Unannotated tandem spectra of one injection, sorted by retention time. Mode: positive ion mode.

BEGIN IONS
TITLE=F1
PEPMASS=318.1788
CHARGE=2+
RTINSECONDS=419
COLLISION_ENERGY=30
431.262 18
217.126 47
216.123 27
177.103 52
172.072 26
147.113 15
130.086 20
120.081 100
86.097 27
84.081 23
END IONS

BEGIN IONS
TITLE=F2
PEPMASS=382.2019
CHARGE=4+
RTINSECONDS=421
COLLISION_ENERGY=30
363.140 8
251.102 29
217.082 11
206.045 16
189.087 21
166.086 32
136.075 24
129.102 37
121.085 8
120.081 100
END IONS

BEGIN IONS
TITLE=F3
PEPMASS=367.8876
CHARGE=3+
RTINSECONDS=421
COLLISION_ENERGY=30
631.448 19
201.123 18
161.129 26
144.102 38
129.102 100
114.055 49
102.056 28
86.097 77
86.060 54
84.081 42
END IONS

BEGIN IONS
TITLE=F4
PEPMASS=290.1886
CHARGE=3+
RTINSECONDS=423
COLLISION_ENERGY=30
302.196 42
245.149 17
223.487 20
202.107 66
193.138 60
143.596 17
143.094 100
123.117 80
102.092 61
81.070 24
END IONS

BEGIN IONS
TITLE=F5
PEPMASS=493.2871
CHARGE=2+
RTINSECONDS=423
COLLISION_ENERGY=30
316.186 58
242.185 32
197.128 73
169.134 83
129.102 97
120.066 48
84.081 36
84.045 40
72.081 65
70.066 100
END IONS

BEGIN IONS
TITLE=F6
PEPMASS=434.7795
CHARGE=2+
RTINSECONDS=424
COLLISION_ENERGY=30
485.285 22
335.228 15
334.727 41
284.185 18
234.177 18
202.107 42
193.138 10
123.117 43
102.092 100
81.070 10
END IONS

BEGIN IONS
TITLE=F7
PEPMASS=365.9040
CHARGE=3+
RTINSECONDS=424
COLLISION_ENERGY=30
461.303 26
418.758 24
405.263 28
404.761 58
334.713 19
130.086 55
129.102 49
92.674 23
86.097 100
84.081 74
END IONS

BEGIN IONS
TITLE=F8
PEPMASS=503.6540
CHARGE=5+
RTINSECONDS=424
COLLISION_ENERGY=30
618.328 21
519.260 20
352.197 100
334.730 18
299.062 20
277.119 20
255.145 24
249.124 49
243.146 22
226.119 20
END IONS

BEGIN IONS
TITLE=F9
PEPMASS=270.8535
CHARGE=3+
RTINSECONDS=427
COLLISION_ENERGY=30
344.207 18
302.196 31
214.143 42
202.107 47
193.139 38
144.102 86
123.117 100
102.092 88
87.045 31
81.070 27
END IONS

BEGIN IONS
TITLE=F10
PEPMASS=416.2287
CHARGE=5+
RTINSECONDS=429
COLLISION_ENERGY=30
850.521 53
849.517 91
587.426 69
539.835 59
312.154 52
274.212 68
226.118 89
217.082 63
213.087 100
209.092 53
END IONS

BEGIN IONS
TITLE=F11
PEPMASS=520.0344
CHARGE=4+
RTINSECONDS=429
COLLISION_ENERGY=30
849.518 61
587.420 40
586.254 34
585.251 100
459.330 35
274.212 35
230.150 33
226.119 55
217.082 42
213.087 38
END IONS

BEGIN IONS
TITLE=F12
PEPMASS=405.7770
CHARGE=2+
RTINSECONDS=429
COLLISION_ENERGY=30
284.185 9
202.108 13
154.469 8
144.102 93
123.117 43
107.461 8
102.092 100
87.045 13
86.097 16
70.066 27
END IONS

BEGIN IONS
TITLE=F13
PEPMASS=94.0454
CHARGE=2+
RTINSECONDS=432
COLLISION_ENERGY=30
105.045 16
92.058 9
91.055 43
82.538 19
80.035 61
71.530 16
71.030 100
68.527 9
59.522 9
53.039 20
END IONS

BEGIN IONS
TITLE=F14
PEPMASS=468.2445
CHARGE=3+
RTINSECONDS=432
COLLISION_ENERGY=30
818.502 11
574.285 12
538.579 10
332.160 12
331.160 65
226.154 21
226.118 21
129.102 100
120.081 17
102.055 33
END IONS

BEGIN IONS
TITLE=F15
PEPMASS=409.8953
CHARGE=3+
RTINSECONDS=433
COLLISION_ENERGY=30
396.260 26
283.176 15
239.114 62
226.155 24
195.088 16
155.081 20
136.076 46
129.102 38
127.087 19
86.097 100
END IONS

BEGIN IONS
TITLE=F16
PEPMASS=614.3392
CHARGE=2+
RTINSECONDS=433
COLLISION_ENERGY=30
283.176 22
239.114 100
226.155 37
222.087 32
211.119 20
195.087 66
167.092 43
166.061 21
129.102 33
110.072 22
END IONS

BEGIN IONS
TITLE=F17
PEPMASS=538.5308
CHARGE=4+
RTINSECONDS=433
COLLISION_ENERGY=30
865.508 38
718.916 19
586.257 19
585.250 100
475.323 18
260.196 17
240.133 31
226.118 42
215.139 38
213.087 36
END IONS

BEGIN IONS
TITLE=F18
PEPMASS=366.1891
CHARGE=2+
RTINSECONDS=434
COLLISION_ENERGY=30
239.113 54
195.087 10
181.097 8
136.075 50
132.102 52
102.092 14
86.097 100
84.081 7
70.066 37
60.840 7
END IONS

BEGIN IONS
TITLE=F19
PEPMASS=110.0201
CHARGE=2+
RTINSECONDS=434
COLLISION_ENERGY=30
131.974 19
113.964 20
98.512 14
97.010 5
96.010 23
94.012 4
87.506 5
87.004 100
77.999 3
69.070 7
END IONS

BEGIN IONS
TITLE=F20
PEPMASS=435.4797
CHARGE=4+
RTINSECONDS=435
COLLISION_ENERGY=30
1358.661 12
305.157 11
251.102 14
213.086 10
186.124 18
167.034 21
149.023 100
136.075 16
129.102 47
120.081 69
END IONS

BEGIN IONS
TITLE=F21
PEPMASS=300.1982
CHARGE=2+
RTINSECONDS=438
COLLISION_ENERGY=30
459.270 29
302.196 22
250.656 26
250.154 100
216.123 100
202.107 64
184.133 27
159.065 34
123.117 41
85.065 28
END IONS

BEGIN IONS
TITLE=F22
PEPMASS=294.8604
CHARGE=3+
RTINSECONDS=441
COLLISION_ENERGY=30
302.196 53
250.656 19
250.154 50
216.123 39
202.107 100
184.133 23
162.076 23
143.094 99
123.117 78
81.070 28
END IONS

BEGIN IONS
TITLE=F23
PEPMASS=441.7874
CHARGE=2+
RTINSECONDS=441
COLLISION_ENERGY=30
585.374 23
334.727 48
285.185 22
284.683 61
250.154 21
234.177 34
216.123 100
202.107 47
184.133 21
123.117 58
END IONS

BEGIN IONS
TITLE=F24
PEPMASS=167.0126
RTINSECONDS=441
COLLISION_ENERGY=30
149.023 37
144.966 3
143.997 5
142.967 5
122.060 4
121.084 15
120.981 8
120.081 100
102.970 11
84.960 39
END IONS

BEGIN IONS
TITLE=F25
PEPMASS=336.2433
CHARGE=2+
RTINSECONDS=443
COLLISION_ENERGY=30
250.192 8
249.691 18
241.178 19
183.149 6
171.112 7
146.117 75
129.103 9
86.097 100
84.081 73
72.081 35
END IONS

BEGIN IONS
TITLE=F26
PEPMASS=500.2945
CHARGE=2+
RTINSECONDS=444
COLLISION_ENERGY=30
330.203 35
197.128 50
169.133 71
134.081 73
129.102 100
116.071 41
84.081 38
84.045 51
72.081 57
70.066 89
END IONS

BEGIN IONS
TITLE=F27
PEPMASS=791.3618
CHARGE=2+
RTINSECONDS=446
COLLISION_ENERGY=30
772.409 54
561.315 50
448.230 68
391.198 50
333.167 51
331.151 60
263.088 55
237.134 60
193.097 55
136.076 100
END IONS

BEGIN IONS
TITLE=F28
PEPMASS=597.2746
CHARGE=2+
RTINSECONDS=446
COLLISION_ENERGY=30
461.211 5
285.119 5
276.134 12
203.102 18
185.091 5
165.102 7
129.102 13
120.081 28
116.071 100
86.097 19
END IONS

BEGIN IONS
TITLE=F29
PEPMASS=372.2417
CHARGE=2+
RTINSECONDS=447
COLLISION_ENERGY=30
401.287 40
288.203 25
147.065 29
132.102 27
129.102 74
103.039 100
86.097 61
84.081 72
74.061 34
72.081 14
END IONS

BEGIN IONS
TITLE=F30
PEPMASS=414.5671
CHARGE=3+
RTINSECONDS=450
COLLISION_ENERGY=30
396.260 26
283.177 20
239.113 65
226.155 26
195.088 18
155.081 19
136.076 55
129.102 42
127.087 21
86.097 100
END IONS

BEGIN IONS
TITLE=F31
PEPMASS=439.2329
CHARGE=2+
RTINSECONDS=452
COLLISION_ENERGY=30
614.353 12
613.349 38
360.194 14
254.160 40
237.122 39
192.102 93
150.058 12
136.076 100
86.097 12
70.066 24
END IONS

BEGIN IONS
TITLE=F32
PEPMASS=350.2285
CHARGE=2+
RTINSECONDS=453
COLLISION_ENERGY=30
586.369 15
515.329 10
271.176 4
175.119 12
174.091 25
157.133 12
120.081 5
116.071 5
86.097 100
70.066 5
END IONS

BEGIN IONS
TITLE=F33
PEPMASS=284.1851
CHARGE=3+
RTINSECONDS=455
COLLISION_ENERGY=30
284.185 80
245.149 12
243.147 27
202.107 100
190.125 13
184.133 18
145.049 12
143.094 65
123.117 73
81.070 27
END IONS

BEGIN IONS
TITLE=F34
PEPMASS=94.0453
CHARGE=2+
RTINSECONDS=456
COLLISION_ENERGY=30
105.045 10
91.055 41
82.538 26
80.035 56
78.038 10
71.530 14
71.030 100
67.055 11
59.522 10
53.039 16
END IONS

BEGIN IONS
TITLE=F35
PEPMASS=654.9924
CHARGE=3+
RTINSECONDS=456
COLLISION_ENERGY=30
730.378 34
729.875 42
683.397 39
616.320 62
615.821 81
607.306 30
580.803 45
580.302 64
254.113 42
203.102 100
END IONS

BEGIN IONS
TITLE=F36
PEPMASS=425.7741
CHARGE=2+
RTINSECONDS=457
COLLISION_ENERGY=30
425.774 62
385.238 35
384.735 44
285.186 37
284.683 100
284.187 14
202.107 39
184.133 43
123.117 63
84.081 21
END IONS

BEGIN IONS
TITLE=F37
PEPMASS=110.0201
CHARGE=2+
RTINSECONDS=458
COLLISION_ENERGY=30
131.974 19
113.964 20
98.512 14
97.010 5
96.010 26
94.012 5
87.506 5
87.004 100
77.999 5
69.070 9
END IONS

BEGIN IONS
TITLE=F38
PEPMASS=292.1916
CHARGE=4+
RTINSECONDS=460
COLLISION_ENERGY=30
302.197 22
275.200 32
216.123 36
202.107 82
193.138 27
184.133 22
143.094 58
123.117 100
102.092 29
81.070 44
END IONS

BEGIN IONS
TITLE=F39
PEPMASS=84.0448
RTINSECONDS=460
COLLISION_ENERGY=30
84.045 100
57.034 1
56.050 20
55.055 1
END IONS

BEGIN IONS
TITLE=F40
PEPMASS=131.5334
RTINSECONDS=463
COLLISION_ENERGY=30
97.010 7
88.005 4
87.004 7
86.097 100
85.048 5
84.045 2
69.070 3
END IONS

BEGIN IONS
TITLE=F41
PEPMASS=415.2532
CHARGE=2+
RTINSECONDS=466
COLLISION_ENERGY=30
177.112 9
133.086 59
129.102 5
107.070 4
103.039 6
92.673 5
90.063 4
89.060 100
87.044 4
86.097 8
END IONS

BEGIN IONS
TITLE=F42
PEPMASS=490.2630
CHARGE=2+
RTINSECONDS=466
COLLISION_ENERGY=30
779.390 24
586.300 10
201.124 10
173.128 100
136.075 26
136.062 37
86.097 89
84.045 8
72.081 12
70.066 30
END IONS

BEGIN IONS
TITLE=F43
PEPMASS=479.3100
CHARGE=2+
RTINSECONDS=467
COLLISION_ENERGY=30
301.706 5
230.158 11
229.154 100
183.150 5
169.134 7
136.076 6
129.103 9
86.097 9
84.081 37
70.066 90
END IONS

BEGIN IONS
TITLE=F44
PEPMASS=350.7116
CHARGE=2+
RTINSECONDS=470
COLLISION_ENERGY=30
456.292 71
254.161 10
237.134 30
217.137 36
169.134 98
124.112 16
104.053 10
86.097 100
72.081 16
70.066 30
END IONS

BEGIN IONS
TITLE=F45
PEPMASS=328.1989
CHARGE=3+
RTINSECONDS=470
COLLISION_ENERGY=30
243.146 25
216.122 28
202.107 100
145.049 16
143.094 64
133.086 21
123.117 69
89.060 21
85.029 18
81.070 22
END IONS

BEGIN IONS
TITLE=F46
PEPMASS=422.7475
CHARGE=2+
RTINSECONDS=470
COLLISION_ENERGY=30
515.331 18
498.304 9
401.288 12
288.203 20
228.135 11
199.071 8
175.119 29
126.056 8
102.056 10
86.097 100
END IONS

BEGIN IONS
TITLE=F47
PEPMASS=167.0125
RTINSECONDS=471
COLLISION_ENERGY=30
149.023 35
143.997 5
142.967 6
131.049 3
121.084 15
121.065 4
120.981 6
120.081 100
102.970 11
84.960 36
END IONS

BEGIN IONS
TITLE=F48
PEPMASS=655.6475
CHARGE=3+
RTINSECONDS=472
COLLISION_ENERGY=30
731.359 23
730.857 36
617.303 47
616.802 61
608.295 24
581.793 27
581.284 29
386.177 100
254.113 29
203.103 71
END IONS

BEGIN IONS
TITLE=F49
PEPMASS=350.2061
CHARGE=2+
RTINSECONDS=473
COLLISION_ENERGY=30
250.655 27
250.154 89
216.123 72
202.107 68
184.133 28
159.065 29
156.102 16
143.595 18
143.094 100
123.117 59
END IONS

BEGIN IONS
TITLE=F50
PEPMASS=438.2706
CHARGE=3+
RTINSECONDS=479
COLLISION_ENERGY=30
351.238 23
325.186 67
301.704 26
211.144 37
183.149 45
169.133 29
147.076 87
136.076 41
130.050 100
115.087 27
END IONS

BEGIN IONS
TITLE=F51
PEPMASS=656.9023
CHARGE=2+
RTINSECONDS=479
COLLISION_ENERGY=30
729.464 25
584.340 19
325.187 69
260.160 29
211.144 24
183.149 29
169.133 24
147.076 100
130.050 56
129.102 21
END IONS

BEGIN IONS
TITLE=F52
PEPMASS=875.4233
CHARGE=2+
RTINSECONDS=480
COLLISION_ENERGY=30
557.307 9
548.246 10
470.271 22
256.092 19
254.114 23
214.082 12
207.112 11
203.102 100
185.092 30
129.102 45
END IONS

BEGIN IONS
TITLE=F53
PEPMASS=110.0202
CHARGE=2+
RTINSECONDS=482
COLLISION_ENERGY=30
131.974 18
113.964 20
98.512 13
97.010 5
96.010 25
94.012 4
87.506 6
87.004 100
77.999 4
69.070 9
END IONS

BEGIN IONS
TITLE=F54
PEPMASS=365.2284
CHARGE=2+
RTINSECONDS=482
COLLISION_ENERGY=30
331.235 3
286.140 15
218.150 12
171.113 10
143.118 4
129.102 29
87.100 3
86.097 100
84.081 4
69.071 3
END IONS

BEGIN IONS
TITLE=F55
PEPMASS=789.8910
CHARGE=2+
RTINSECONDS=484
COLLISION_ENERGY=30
1074.551 18
959.524 20
847.445 32
846.447 49
775.406 25
423.727 19
254.114 20
203.103 65
185.092 25
116.071 100
END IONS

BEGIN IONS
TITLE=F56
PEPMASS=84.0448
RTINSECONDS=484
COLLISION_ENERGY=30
84.045 100
57.034 1
56.050 19
55.055 1
END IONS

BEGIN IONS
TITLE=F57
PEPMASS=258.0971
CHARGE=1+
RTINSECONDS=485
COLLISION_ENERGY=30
258.097 100
240.086 2
140.068 5
106.065 4
93.058 1
END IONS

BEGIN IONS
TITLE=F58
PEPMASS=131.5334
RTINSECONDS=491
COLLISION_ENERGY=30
113.964 3
98.007 2
97.010 8
96.010 4
88.005 5
87.004 14
86.097 100
85.048 5
84.045 2
69.070 3
END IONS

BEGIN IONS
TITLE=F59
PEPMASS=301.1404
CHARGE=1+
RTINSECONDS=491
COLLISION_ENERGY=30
301.141 100
256.192 5
245.078 13
176.092 6
114.054 4
72.082 4
70.066 5
END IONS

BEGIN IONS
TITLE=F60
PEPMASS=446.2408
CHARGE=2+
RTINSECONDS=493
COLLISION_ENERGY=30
628.367 13
627.363 42
254.161 35
237.121 34
192.102 89
183.149 13
164.074 18
136.076 100
104.053 16
70.066 16
END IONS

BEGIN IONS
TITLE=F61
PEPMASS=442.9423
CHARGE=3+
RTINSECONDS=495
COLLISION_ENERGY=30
351.239 13
325.187 57
301.704 22
211.144 35
183.149 43
169.133 20
161.092 67
144.065 100
136.076 28
115.087 24
END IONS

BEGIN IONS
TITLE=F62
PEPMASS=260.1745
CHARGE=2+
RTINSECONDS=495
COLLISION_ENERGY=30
430.258 3
373.225 2
260.175 100
238.162 3
201.112 3
140.599 6
90.092 5
85.029 6
72.081 3
58.066 3
END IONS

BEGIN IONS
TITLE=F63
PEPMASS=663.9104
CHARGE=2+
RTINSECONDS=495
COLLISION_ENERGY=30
729.465 14
325.187 50
274.175 22
257.197 12
211.144 18
183.149 19
169.133 17
161.092 100
144.065 81
129.102 26
END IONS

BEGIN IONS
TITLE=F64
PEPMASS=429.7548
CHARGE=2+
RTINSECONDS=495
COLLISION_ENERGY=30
529.344 15
512.315 10
415.303 13
302.217 18
228.133 11
189.134 6
171.076 10
126.055 11
102.055 12
86.097 100
END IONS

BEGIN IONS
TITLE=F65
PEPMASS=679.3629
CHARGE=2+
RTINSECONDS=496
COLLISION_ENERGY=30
999.535 18
356.144 23
244.129 14
240.134 18
227.103 17
226.118 13
171.113 42
171.076 17
143.118 100
129.102 35
END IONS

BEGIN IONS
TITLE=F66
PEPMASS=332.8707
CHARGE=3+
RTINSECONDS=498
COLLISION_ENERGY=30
416.227 21
250.655 14
250.154 47
216.123 100
202.107 83
184.133 16
159.065 27
143.094 51
123.117 75
81.070 23
END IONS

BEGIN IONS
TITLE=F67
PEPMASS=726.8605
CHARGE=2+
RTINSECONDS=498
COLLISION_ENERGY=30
1135.516 42
923.438 50
895.442 36
824.371 44
725.304 36
413.191 26
412.689 73
363.155 32
312.155 61
213.087 100
END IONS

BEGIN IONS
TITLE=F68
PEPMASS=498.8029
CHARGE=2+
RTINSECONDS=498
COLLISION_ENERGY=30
485.286 15
454.345 12
453.344 44
435.333 28
391.742 13
284.683 14
216.123 100
202.107 29
159.065 13
123.117 36
END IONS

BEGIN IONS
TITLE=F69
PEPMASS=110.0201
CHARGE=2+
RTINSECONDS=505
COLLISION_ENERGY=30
131.974 21
113.964 22
98.512 13
97.010 4
96.010 30
94.012 4
87.506 5
87.004 100
77.999 4
69.070 10
END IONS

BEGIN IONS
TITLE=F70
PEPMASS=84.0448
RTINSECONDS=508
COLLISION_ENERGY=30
84.045 100
57.034 1
56.050 20
55.055 1
END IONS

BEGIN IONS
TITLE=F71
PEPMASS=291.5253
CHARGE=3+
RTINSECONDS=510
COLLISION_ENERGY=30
302.195 22
206.117 64
202.108 43
193.138 52
184.133 19
164.609 16
149.060 43
123.117 100
102.092 91
81.070 31
END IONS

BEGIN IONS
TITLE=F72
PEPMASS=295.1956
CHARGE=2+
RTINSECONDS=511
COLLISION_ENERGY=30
449.265 37
245.653 33
245.152 80
206.117 67
202.107 59
184.133 67
149.060 100
123.117 47
85.065 29
57.071 38
END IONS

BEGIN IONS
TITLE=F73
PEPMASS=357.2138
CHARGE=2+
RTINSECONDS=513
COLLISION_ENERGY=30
416.228 15
250.656 16
250.154 58
216.123 100
202.107 45
184.133 19
159.065 31
143.094 52
123.117 51
115.039 11
END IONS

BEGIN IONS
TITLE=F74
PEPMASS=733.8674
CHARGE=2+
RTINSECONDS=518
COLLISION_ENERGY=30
1135.518 50
923.439 52
895.443 35
824.370 44
725.303 35
462.224 29
412.689 61
363.155 46
312.155 62
213.087 100
END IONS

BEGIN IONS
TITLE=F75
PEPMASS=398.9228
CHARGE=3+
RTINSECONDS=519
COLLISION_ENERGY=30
724.478 20
362.745 17
361.738 27
347.740 20
183.149 32
148.060 80
130.050 42
102.055 25
86.097 100
84.045 33
END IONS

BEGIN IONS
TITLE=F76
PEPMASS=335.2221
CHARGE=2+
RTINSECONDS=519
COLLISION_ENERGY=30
650.437 4
177.112 8
148.516 4
133.086 47
124.081 5
107.070 4
102.068 25
89.060 100
80.055 19
73.767 4
END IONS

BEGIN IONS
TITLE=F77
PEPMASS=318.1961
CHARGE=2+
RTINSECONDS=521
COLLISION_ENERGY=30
258.141 17
173.117 6
133.086 11
100.084 58
99.081 100
89.060 35
82.074 7
81.070 16
73.029 4
60.082 9
END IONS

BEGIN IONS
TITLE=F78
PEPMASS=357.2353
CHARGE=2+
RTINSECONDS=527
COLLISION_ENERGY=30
177.112 20
155.099 4
146.094 6
133.086 61
124.081 12
102.068 14
89.060 100
87.044 7
80.055 15
73.029 9
END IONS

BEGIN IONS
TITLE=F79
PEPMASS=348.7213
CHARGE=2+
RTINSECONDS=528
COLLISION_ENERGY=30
177.112 12
146.094 6
136.062 20
133.086 52
124.081 7
102.068 17
89.060 100
87.045 9
80.055 15
73.029 9
END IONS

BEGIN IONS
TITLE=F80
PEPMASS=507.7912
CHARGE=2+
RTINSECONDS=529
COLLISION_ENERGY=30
814.459 18
587.333 29
456.292 36
315.166 16
237.134 16
201.123 22
200.139 24
173.128 100
87.056 35
86.097 37
END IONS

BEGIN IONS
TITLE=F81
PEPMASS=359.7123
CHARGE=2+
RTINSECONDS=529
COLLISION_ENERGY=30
570.319 17
569.312 38
526.290 11
525.286 31
481.258 18
392.462 10
274.051 14
177.112 14
133.086 36
89.060 100
END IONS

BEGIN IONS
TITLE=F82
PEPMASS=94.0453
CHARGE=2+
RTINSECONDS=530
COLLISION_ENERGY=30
105.045 12
92.058 8
91.055 41
82.538 29
80.535 10
80.035 62
71.530 16
71.030 100
59.522 13
53.039 20
END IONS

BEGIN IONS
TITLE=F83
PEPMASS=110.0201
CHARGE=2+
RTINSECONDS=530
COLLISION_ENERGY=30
131.974 20
113.964 22
98.512 16
97.010 4
96.010 30
94.012 4
87.506 5
87.004 100
86.007 3
69.070 9
END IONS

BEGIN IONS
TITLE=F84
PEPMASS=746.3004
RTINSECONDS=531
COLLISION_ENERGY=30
687.367 63
645.351 23
644.856 27
644.351 27
601.309 27
600.299 100
574.283 62
459.257 29
END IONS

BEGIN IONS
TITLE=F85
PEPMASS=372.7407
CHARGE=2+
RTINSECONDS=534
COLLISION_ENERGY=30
551.400 19
466.313 40
438.318 38
270.193 16
253.165 25
219.663 18
166.086 56
120.081 100
86.097 81
70.066 10
END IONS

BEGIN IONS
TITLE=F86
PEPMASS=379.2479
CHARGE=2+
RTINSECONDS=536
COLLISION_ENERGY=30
177.112 14
155.099 5
133.086 61
124.081 11
107.071 4
102.068 17
89.060 100
87.045 8
80.055 14
73.029 7
END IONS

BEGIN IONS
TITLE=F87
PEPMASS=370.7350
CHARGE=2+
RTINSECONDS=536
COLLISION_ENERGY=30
177.113 11
155.099 4
133.086 51
124.081 11
102.068 20
89.060 100
87.045 10
80.557 3
80.055 16
73.029 12
END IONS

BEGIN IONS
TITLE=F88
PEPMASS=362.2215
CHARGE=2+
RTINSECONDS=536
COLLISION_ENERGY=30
652.600 4
610.010 4
426.543 4
285.099 4
133.086 42
102.068 23
89.060 100
87.044 6
80.055 23
73.029 13
END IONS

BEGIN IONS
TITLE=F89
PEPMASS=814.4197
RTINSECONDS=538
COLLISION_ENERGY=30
786.438 39
779.930 30
714.427 25
687.368 48
644.845 58
644.352 76
600.298 100
574.284 40
506.225 30
459.257 36
END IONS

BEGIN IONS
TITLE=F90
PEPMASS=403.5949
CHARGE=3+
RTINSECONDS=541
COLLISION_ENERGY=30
724.487 18
362.745 23
361.736 32
347.739 28
183.149 34
162.076 79
144.065 87
102.055 20
86.097 100
84.045 51
END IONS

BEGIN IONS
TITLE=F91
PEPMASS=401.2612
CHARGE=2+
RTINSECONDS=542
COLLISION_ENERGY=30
177.112 18
146.094 6
133.086 63
124.081 10
102.068 12
92.676 4
89.060 100
87.045 9
80.055 15
73.029 8
END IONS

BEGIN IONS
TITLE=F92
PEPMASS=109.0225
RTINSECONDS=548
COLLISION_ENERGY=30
96.010 24
95.012 2
94.012 5
87.004 100
86.007 9
81.070 2
77.999 4
67.055 6
END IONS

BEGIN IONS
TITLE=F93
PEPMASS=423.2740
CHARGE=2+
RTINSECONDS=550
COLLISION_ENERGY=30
177.112 18
155.099 5
146.094 5
133.086 62
124.081 12
102.068 16
89.060 100
87.045 12
80.055 18
73.029 8
END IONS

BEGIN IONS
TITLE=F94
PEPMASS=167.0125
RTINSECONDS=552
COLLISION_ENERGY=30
149.023 23
143.997 4
142.967 8
131.049 4
125.964 4
121.084 15
120.981 5
120.081 100
102.970 10
84.960 29
END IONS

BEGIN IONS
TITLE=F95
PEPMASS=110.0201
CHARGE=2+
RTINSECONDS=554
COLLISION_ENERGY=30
131.974 20
113.964 22
98.512 14
97.010 4
96.010 33
94.012 4
87.506 6
87.004 100
86.007 3
69.070 8
END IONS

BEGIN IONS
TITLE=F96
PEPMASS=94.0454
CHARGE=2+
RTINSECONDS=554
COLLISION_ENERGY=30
105.045 10
91.543 8
91.055 37
82.538 28
80.035 54
71.530 10
71.030 100
67.055 9
59.522 13
53.039 15
END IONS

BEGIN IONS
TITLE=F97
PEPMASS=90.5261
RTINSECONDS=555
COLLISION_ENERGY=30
73.085 6
72.081 100
72.045 3
70.066 5
END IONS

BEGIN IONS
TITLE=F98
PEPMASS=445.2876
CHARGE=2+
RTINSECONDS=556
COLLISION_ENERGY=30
359.028 9
177.112 15
155.099 5
133.086 57
124.081 7
102.068 8
89.060 100
87.044 10
80.055 14
73.029 3
END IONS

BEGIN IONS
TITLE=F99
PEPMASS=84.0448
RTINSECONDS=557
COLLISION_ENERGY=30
84.045 100
57.034 1
56.050 20
55.055 1
END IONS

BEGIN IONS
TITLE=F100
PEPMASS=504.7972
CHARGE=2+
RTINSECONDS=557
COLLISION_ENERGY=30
815.514 19
730.425 17
702.428 28
237.123 17
192.102 31
166.086 48
136.076 100
120.081 73
86.097 85
70.066 16
END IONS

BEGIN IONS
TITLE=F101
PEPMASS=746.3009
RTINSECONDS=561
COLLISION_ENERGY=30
707.895 22
687.364 30
686.581 21
654.364 21
644.348 70
629.861 51
601.306 26
600.298 100
574.278 32
459.257 33
END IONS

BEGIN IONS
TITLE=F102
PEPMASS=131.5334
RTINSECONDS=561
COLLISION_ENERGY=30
113.964 3
98.007 3
97.010 11
96.010 4
88.005 7
87.004 16
86.097 100
85.048 6
84.045 3
69.071 3
END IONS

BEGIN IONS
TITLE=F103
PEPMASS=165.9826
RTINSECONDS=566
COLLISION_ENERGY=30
149.060 2
149.023 7
142.967 8
131.049 4
121.084 3
120.081 100
102.971 2
84.960 8
END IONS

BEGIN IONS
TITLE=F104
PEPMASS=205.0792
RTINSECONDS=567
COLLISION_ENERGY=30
205.079 19
167.034 2
150.027 5
149.023 100
57.071 42
END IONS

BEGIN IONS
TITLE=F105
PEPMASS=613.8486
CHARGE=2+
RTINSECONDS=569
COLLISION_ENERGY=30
966.556 20
938.560 28
756.417 43
728.423 42
643.334 29
261.145 38
211.144 48
183.149 43
148.060 26
86.097 100
END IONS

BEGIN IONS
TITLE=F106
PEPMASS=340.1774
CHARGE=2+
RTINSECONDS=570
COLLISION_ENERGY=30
207.113 45
169.097 100
164.074 59
147.047 34
141.102 36
136.076 59
104.053 88
86.097 55
70.066 49
56.050 15
END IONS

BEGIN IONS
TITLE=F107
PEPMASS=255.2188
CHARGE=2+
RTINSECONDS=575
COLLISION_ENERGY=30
357.282 18
356.280 70
255.219 50
228.102 7
219.137 5
195.065 8
182.096 7
123.117 40
81.070 6
72.081 100
END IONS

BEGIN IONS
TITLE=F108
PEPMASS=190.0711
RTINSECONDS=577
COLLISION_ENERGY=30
167.055 12
167.034 3
150.027 6
149.023 100
121.028 2
END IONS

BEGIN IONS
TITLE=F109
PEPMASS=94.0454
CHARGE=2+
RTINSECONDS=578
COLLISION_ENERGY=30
105.045 6
91.055 28
82.537 27
80.535 9
80.035 57
71.530 12
71.030 100
68.527 8
59.522 8
53.039 11
END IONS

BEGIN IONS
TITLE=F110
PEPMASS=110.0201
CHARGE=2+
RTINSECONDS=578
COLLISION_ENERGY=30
131.974 20
113.964 23
98.512 16
97.010 4
96.010 34
94.012 4
87.506 5
87.004 100
77.999 4
69.071 9
END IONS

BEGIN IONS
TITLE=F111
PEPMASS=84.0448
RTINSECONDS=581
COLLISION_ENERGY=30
84.045 100
74.097 1
57.034 1
56.050 18
55.055 1
END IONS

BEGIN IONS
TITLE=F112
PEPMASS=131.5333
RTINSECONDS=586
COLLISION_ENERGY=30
113.964 3
98.007 4
97.010 13
96.010 4
88.005 9
87.004 16
86.097 100
85.048 6
84.045 3
69.070 3
END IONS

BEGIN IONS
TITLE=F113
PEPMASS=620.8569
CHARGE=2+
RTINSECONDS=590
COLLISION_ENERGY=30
938.562 37
756.419 48
728.422 34
643.335 36
275.159 44
211.144 52
183.149 39
162.076 99
144.065 42
86.097 100
END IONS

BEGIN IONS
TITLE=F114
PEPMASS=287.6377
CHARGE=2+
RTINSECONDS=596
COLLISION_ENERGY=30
217.079 12
215.064 62
199.071 15
185.103 12
184.099 100
183.029 43
130.050 14
85.102 25
84.045 30
57.071 18
END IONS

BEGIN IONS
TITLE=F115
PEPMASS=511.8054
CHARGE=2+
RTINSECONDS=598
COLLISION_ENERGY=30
816.524 12
815.510 27
703.428 14
702.428 31
237.123 16
192.102 20
180.102 84
136.076 69
120.081 100
86.097 55
END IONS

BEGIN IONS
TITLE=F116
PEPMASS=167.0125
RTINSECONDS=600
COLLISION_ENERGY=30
149.023 18
142.967 6
127.050 3
126.055 3
124.051 3
121.084 17
120.981 4
120.081 100
102.970 7
84.960 22
END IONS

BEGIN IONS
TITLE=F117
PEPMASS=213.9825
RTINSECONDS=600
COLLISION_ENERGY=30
186.091 37
172.956 17
167.951 17
158.027 4
149.940 100
141.000 6
131.930 22
90.904 5
58.066 8
57.071 7
END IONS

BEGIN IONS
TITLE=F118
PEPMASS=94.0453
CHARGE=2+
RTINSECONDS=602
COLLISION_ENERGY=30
105.045 8
91.055 24
82.537 26
80.535 9
80.035 56
71.530 14
71.030 100
68.527 7
59.522 10
53.039 9
END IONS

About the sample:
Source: Mus musculus
Instrument: Thermo Q Exactive Orbitrap
Sample: time: day 21 after surgery; treatment: sham surgery; material: kidney; method: positive mode; strain: C57BL/6
Data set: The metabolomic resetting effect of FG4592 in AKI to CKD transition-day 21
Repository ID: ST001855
